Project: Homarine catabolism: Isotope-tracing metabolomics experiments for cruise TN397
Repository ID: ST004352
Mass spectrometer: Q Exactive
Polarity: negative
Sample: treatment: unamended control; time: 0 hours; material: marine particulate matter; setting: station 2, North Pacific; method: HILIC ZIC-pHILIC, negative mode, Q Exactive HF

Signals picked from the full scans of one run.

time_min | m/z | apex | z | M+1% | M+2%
20.54 | 61.0267 | 8.5e4 | - | - | -
20.54 | 135.0384 | 5.7e4 | - | - | -
20.54 | 182.0566 | 4.3e4 | - | - | -
20.55 | 61.0430 | 4.3e4 | - | - | -
20.57 | 114.0550 | 4.5e4 | - | - | -
20.58 | 136.9392 | 1.9e5 | - | - | -
20.58 | 98.9548 | 1.3e5 | - | - | -
20.58 | 172.0510 | 5.5e4 | - | - | -
20.58 | 118.9411 | 4.8e4 | - | - | -
20.58 | 93.0003 | 4.1e4 | - | - | -
20.60 | 188.0939 | 4.7e4 | - | - | -
20.60 | 211.0735 | 4.1e4 | - | - | -
20.63 | 153.0298 | 4.7e4 | - | - | -
20.63 | 237.0895 | 4.5e4 | - | - | -
20.65 | 61.0047 | 9.4e4 | - | - | -
20.65 | 115.0057 | 4.6e4 | - | - | -
20.66 | 102.0186 | 5.8e4 | - | - | -
20.66 | 164.0652 | 5.2e4 | - | - | -
20.66 | 82.0481 | 4.4e4 | - | - | -
20.66 | 68.0243 | 4.4e4 | - | - | -
20.68 | 98.9657 | 4.8e5 | - | - | -
20.68 | 149.9619 | 5.5e4 | - | - | -
20.68 | 208.9498 | 4.2e4 | - | - | -
20.71 | 61.0011 | 3.6e5 | - | - | -
20.71 | 171.1385 | 5.5e4 | - | - | -
20.73 | 61.0430 | 5.4e4 | - | - | -
20.73 | 214.0812 | 4.2e4 | - | - | -
20.77 | 228.0698 | 4.1e4 | - | - | -
20.79 | 61.0048 | 1.1e5 | - | - | -
20.80 | 61.0359 | 1.1e5 | - | - | -
20.83 | 138.0300 | 1.7e5 | - | - | -
20.85 | 147.0668 | 3.4e5 | - | - | -
20.85 | 116.0244 | 2.8e5 | - | - | -
20.85 | 89.0134 | 2.4e5 | - | - | -
20.85 | 186.0780 | 2.2e5 | - | - | -
20.85 | 146.0715 | 2.0e5 | - | - | -
20.85 | 152.0458 | 1.8e5 | - | - | -
20.85 | 173.0827 | 1.6e5 | - | - | -
20.85 | 134.0714 | 1.6e5 | - | - | -
20.85 | 117.0198 | 1.3e5 | - | - | -
20.85 | 216.0889 | 1.1e5 | - | - | -
20.85 | 135.0667 | 1.0e5 | - | - | -
20.85 | 126.0299 | 1.0e5 | - | - | -
20.85 | 162.0778 | 9.4e4 | - | - | -
20.85 | 172.0510 | 8.6e4 | - | - | -
20.85 | 147.0556 | 7.1e4 | - | - | -
20.85 | 176.0824 | 6.8e4 | - | - | -
20.85 | 207.0884 | 6.4e4 | - | - | -
20.85 | 177.0412 | 6.1e4 | - | - | -
20.85 | 80.0243 | 5.7e4 | - | - | -
20.85 | 122.0714 | 5.6e4 | - | - | -
20.85 | 219.0885 | 5.4e4 | - | - | -
20.85 | 155.0455 | 5.1e4 | - | - | -
20.85 | 220.0838 | 5.1e4 | - | - | -
20.85 | 108.0322 | 5.0e4 | - | - | -
20.87 | 160.0702 | 5.3e4 | - | - | -
20.88 | 94.9632 | 5.5e4 | - | - | -
20.88 | 136.0143 | 5.1e4 | - | - | -
20.88 | 167.0568 | 4.2e4 | - | - | -
20.90 | 66.0166 | 7.0e4 | - | - | -
20.90 | 123.0383 | 6.0e4 | - | - | -
20.90 | 123.0667 | 4.6e4 | - | - | -
20.90 | 206.0681 | 4.5e4 | - | - | -
20.90 | 201.0890 | 4.4e4 | - | - | -
20.90 | 96.0318 | 4.3e4 | - | - | -
20.90 | 88.0393 | 4.3e4 | - | - | -
20.91 | 98.0349 | 1.7e5 | - | - | -
20.91 | 61.0084 | 9.5e4 | - | - | -
20.91 | 97.0033 | 9.4e4 | - | - | -
20.91 | 112.0506 | 7.3e4 | - | - | -
20.91 | 89.9798 | 5.5e4 | - | - | -
20.93 | 61.0175 | 3.9e5 | - | - | -
20.93 | 108.0386 | 1.3e5 | - | - | -
20.93 | 215.0936 | 4.6e4 | - | - | -
20.94 | 156.0406 | 5.1e4 | - | - | -
20.94 | 112.0030 | 5.0e4 | - | - | -
20.94 | 122.0543 | 4.5e4 | - | - | -
20.96 | 73.0157 | 3.0e5 | - | - | -
20.96 | 139.0504 | 1.8e5 | - | - | -
20.96 | 158.0716 | 6.6e4 | - | - | -
20.96 | 256.9468 | 5.3e4 | - | - | -
20.96 | 163.0507 | 5.0e4 | - | - | -
20.96 | 103.0390 | 5.0e4 | - | - | -
20.96 | 215.0685 | 4.3e4 | - | - | -
20.97 | 120.0193 | 1.8e5 | - | - | -
20.97 | 143.1069 | 1.6e5 | - | - | -
20.97 | 61.0088 | 9.8e4 | - | - | -
20.97 | 148.0620 | 8.1e4 | - | - | -
20.97 | 213.0892 | 6.8e4 | - | - | -
20.97 | 213.0737 | 6.8e4 | - | - | -
20.97 | 230.0681 | 4.9e4 | - | - | -
20.99 | 61.0045 | 1.2e5 | - | - | -
20.99 | 156.0560 | 9.5e4 | - | - | -
20.99 | 61.0274 | 7.1e4 | - | - | -
20.99 | 232.0840 | 6.4e4 | - | - | -
20.99 | 182.0466 | 5.6e4 | - | - | -
21.00 | 211.0734 | 5.5e4 | - | - | -
21.00 | 110.0368 | 4.8e4 | - | - | -
21.00 | 144.0195 | 4.7e4 | - | - | -
21.02 | 228.0890 | 8.6e4 | - | - | -
